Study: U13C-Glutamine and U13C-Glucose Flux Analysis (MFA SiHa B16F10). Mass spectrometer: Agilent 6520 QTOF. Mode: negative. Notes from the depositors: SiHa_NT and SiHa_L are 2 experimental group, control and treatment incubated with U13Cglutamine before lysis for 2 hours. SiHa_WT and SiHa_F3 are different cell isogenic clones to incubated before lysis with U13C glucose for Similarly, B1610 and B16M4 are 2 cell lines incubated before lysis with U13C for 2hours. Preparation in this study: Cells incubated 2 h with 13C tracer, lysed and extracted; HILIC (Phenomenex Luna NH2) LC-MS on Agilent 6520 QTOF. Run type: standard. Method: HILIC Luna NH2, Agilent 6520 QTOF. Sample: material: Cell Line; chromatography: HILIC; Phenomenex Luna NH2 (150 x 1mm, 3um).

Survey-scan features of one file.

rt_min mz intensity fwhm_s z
27.18 485.289 7.5e2 4 -
27.18 677.373 7.5e2 12 -
27.18 523.301 7.5e2 5 -
27.18 765.404 7.3e2 24 -
27.20 313.239 1.1e3 19 -
27.20 195.027 1.1e3 5 -
27.20 363.209 9.7e2 15 -
27.20 661.367 9.4e2 27 -
27.20 626.351 8.7e2 10 -
27.20 642.347 8.5e2 18 -
27.20 667.376 7.9e2 9 -
27.20 851.425 7.6e2 9 -
27.21 380.976 1.3e3 24 -
27.21 592.333 1.1e3 24 -
27.21 651.366 1.0e3 9 -
27.21 288.913 8.8e2 8 -
27.21 430.254 8.4e2 15 -
27.21 631.358 8.1e2 11 -
27.21 691.371 7.6e2 16 -
27.21 575.315 7.2e2 9 -
27.21 776.406 7.1e2 11 -
27.23 445.286 1.4e3 9 -
27.23 463.285 1.4e3 7 -
27.23 217.103 1.3e3 26 -
27.23 625.363 1.0e3 23 -
27.23 487.287 9.9e2 36 -
27.23 494.298 8.9e2 15 -
27.23 527.314 8.7e2 15 -
27.23 783.424 8.4e2 17 -
27.23 739.392 7.9e2 8 -
27.23 911.440 7.1e2 11 -
27.23 697.374 7.0e2 11 -
27.25 491.302 1.4e3 23 -
27.25 489.291 1.4e3 55 -
27.25 446.277 1.2e3 29 -
27.25 476.308 1.2e3 33 -
27.25 408.991 1.1e3 18 -
27.25 477.291 1.1e3 14 -
27.25 633.368 1.0e3 6 -
27.25 327.028 9.9e2 18 -
27.25 737.372 9.2e2 6 -
27.25 507.300 7.6e2 14 -
27.26 430.973 1.4e3 24 -
27.26 195.910 1.4e3 25 -
27.26 673.371 1.3e3 43 -
27.26 444.972 1.3e3 28 -
27.26 483.305 1.3e3 33 -
27.26 474.293 9.1e2 10 -
27.26 689.366 8.4e2 22 -
27.26 393.154 8.3e2 8 -
27.26 504.312 7.6e2 12 -
27.26 278.149 7.4e2 10 -
27.26 603.339 7.3e2 10 -
27.28 404.234 1.6e3 39 -
27.28 350.107 1.0e3 39 -
27.28 761.405 8.0e2 11 -
27.28 667.371 8.0e2 12 -
27.28 549.306 7.9e2 23 -
27.28 175.163 7.2e2 63 -
27.30 450.294 1.5e3 22 -
27.30 235.112 1.4e3 37 -
27.30 427.002 1.1e3 24 -
27.30 420.241 8.8e2 8 -
27.30 631.343 7.7e2 16 -
27.30 517.299 7.7e2 10 -
27.30 611.354 7.3e2 10 -
27.30 751.360 7.1e2 6 -
27.31 349.076 1.6e3 7 -
27.31 209.070 9.6e2 45 -
27.31 517.316 9.3e2 25 -
27.31 621.351 8.4e2 16 -
27.31 692.372 7.8e2 8 -
27.31 509.310 7.3e2 21 -
27.33 494.968 1.5e3 19 -
27.33 318.149 1.4e3 188 -
27.33 460.301 1.3e3 45 -
27.33 233.046 1.1e3 8 -
27.33 497.287 8.6e2 33 -
27.33 409.199 7.6e2 5 -
27.33 627.353 7.5e2 17 -
27.33 674.370 7.4e2 24 -
27.35 304.170 1.5e3 52 -
27.35 519.331 1.4e3 30 -
27.35 295.160 1.3e3 15 -
27.35 407.271 1.3e3 8 -
27.35 176.927 1.0e3 24 -
27.35 793.398 9.5e2 33 1
27.35 239.064 9.5e2 14 -
27.35 715.377 8.5e2 9 -
27.35 334.149 8.2e2 13 -
27.35 392.235 7.4e2 15 -
27.35 997.013 7.2e2 9 -
27.36 735.372 1.3e3 34 -
27.36 423.278 1.2e3 12 -
27.36 450.286 1.1e3 25 -
27.36 339.181 8.4e2 10 -
27.36 759.403 7.7e2 19 -
27.38 297.153 1.3e3 34 -
27.38 477.297 1.0e3 16 -
27.38 544.964 9.5e2 19 -
